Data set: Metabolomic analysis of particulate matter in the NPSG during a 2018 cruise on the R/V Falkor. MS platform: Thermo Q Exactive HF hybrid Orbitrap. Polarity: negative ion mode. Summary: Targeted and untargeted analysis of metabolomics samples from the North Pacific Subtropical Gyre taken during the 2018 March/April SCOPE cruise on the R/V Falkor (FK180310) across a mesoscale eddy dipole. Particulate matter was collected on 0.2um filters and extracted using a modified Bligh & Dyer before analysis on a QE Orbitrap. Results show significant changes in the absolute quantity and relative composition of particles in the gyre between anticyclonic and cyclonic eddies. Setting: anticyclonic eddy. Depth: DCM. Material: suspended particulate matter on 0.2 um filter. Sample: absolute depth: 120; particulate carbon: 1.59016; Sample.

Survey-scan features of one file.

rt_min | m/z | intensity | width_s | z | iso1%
9.59 | 155.910 | 1.0e6 | 25 | 1 | 14
9.62 | 224.812 | 2.7e6 | 5 | 1 | 23
9.62 | 222.815 | 1.3e6 | 5 | 1 | 25
9.62 | 228.806 | 1.0e6 | 5 | 1 | 19
9.62 | 206.846 | 7.7e5 | 6 | 1 | 22
9.65 | 92.959 | 2.4e6 | 16 | 1 | 12
9.67 | 106.040 | 2.1e6 | 6 | - | -
9.67 | 132.867 | 7.3e5 | 15 | - | -
9.73 | 61.987 | 5.5e6 | 11 | - | -
9.76 | 90.970 | 1.1e6 | 41 | - | -
9.79 | 205.071 | 1.4e6 | 61 | - | -
9.89 | 106.040 | 2.4e6 | 11 | - | -
9.96 | 60.967 | 8.5e5 | 10 | - | -
10.00 | 353.150 | 2.0e6 | 13 | - | -
10.02 | 106.040 | 5.1e6 | 4 | - | -
10.02 | 107.035 | 1.5e6 | 4 | - | -
10.02 | 132.056 | 1.2e6 | 4 | - | -
10.02 | 109.040 | 9.3e5 | 4 | - | -
10.02 | 341.109 | 7.5e5 | 14 | 1 | 19
10.15 | 83.024 | 1.2e6 | 7 | - | -
10.21 | 106.040 | 4.5e6 | 4 | 1 | 6
10.21 | 107.035 | 1.5e6 | 4 | - | -
10.21 | 132.056 | 8.9e5 | 4 | - | -
10.24 | 61.001 | 9.3e5 | 8 | - | -
10.24 | 165.019 | 7.7e5 | 17 | - | -
10.33 | 60.983 | 9.8e5 | 27 | - | -
10.35 | 94.979 | 4.7e6 | 173 | - | -
10.43 | 61.987 | 2.3e6 | 25 | - | -
10.47 | 106.040 | 3.5e6 | 6 | - | -
10.47 | 107.035 | 1.0e6 | 7 | - | -
10.47 | 83.024 | 9.9e5 | 4 | - | -
10.47 | 109.040 | 8.3e5 | 8 | - | -
10.55 | 60.983 | 8.9e5 | 12 | - | -
10.67 | 74.993 | 7.4e6 | 194 | - | -
10.70 | 60.983 | 1.0e6 | 9 | - | -
10.74 | 76.990 | 1.2e6 | 193 | - | -
10.80 | 60.983 | 9.8e5 | 10 | - | -
10.82 | 107.035 | 1.4e6 | 5 | - | -
10.82 | 109.040 | 1.0e6 | 5 | - | -
10.82 | 83.024 | 9.3e5 | 5 | - | -
10.85 | 146.045 | 1.2e6 | 13 | - | -
10.90 | 61.987 | 1.7e6 | 124 | - | -
10.94 | 353.150 | 1.8e6 | 13 | - | -
11.02 | 60.983 | 9.6e5 | 15 | - | -
11.12 | 90.970 | 1.3e6 | 53 | - | -
11.12 | 60.967 | 9.1e5 | 5 | - | -
11.14 | 61.000 | 1.0e6 | 21 | - | -
11.18 | 106.040 | 5.2e6 | 10 | 1 | 5
11.18 | 83.024 | 1.5e6 | 5 | - | -
11.18 | 109.040 | 1.3e6 | 8 | 1 | 9
11.18 | 60.983 | 9.5e5 | 14 | - | -
11.18 | 91.029 | 8.4e5 | 7 | - | -
11.20 | 107.035 | 1.8e6 | 14 | - | -
11.20 | 132.056 | 1.3e6 | 10 | - | -
11.29 | 91.029 | 8.4e5 | 5 | - | -
11.32 | 90.970 | 1.3e6 | 12 | - | -
11.36 | 60.983 | 9.2e5 | 13 | - | -
11.47 | 61.001 | 9.5e5 | 24 | - | -
11.49 | 121.043 | 1.9e6 | 15 | 1 | 6
11.49 | 117.018 | 9.9e5 | 23 | - | -
11.55 | 60.983 | 1.0e6 | 7 | - | -
11.58 | 106.040 | 4.4e6 | 7 | - | -
11.58 | 107.035 | 1.3e6 | 7 | - | -
11.68 | 132.983 | 2.1e6 | 129 | - | -
11.68 | 90.970 | 1.5e6 | 35 | - | -
11.68 | 61.001 | 9.5e5 | 11 | - | -
11.70 | 147.029 | 1.3e6 | 78 | - | -
11.70 | 75.993 | 1.0e6 | 194 | - | -
11.71 | 106.040 | 3.8e6 | 5 | - | -
11.73 | 107.035 | 1.1e6 | 4 | - | -
11.73 | 109.040 | 1.0e6 | 5 | - | -
11.83 | 60.983 | 9.7e5 | 14 | - | -
11.86 | 62.996 | 5.9e6 | 228 | - | -
11.94 | 106.040 | 3.7e6 | 6 | - | -
11.94 | 107.035 | 1.3e6 | 5 | - | -
11.94 | 132.056 | 8.5e5 | 5 | - | -
12.08 | 90.970 | 1.4e6 | 7 | - | -
12.11 | 60.983 | 8.8e5 | 13 | - | -
12.15 | 106.040 | 2.3e6 | 7 | - | -
12.22 | 106.040 | 3.9e6 | 5 | - | -
12.29 | 107.035 | 1.3e6 | 15 | - | -
12.29 | 109.040 | 1.3e6 | 32 | - | -
12.38 | 90.970 | 1.5e6 | 18 | - | -
12.40 | 96.969 | 8.6e5 | 42 | - | -
12.46 | 61.001 | 1.1e6 | 46 | - | -
12.47 | 90.970 | 1.5e6 | 5 | - | -
12.58 | 90.970 | 1.5e6 | 4 | - | -
12.60 | 60.983 | 1.0e6 | 12 | - | -
12.63 | 212.075 | 1.1e7 | 712 | - | -
12.75 | 132.983 | 1.8e6 | 26 | - | -
12.75 | 60.983 | 9.9e5 | 5 | - | -
12.78 | 90.970 | 1.6e6 | 12 | - | -
12.84 | 90.970 | 1.5e6 | 5 | - | -
12.84 | 60.983 | 9.7e5 | 5 | - | -
12.85 | 213.078 | 1.2e6 | 692 | - | -
12.87 | 106.040 | 6.2e6 | 5 | 1 | 5
12.87 | 107.035 | 1.7e6 | 5 | - | -
12.87 | 83.024 | 1.6e6 | 4 | - | -
12.87 | 109.040 | 1.3e6 | 16 | - | -
12.87 | 171.991 | 1.3e6 | 5 | - | -
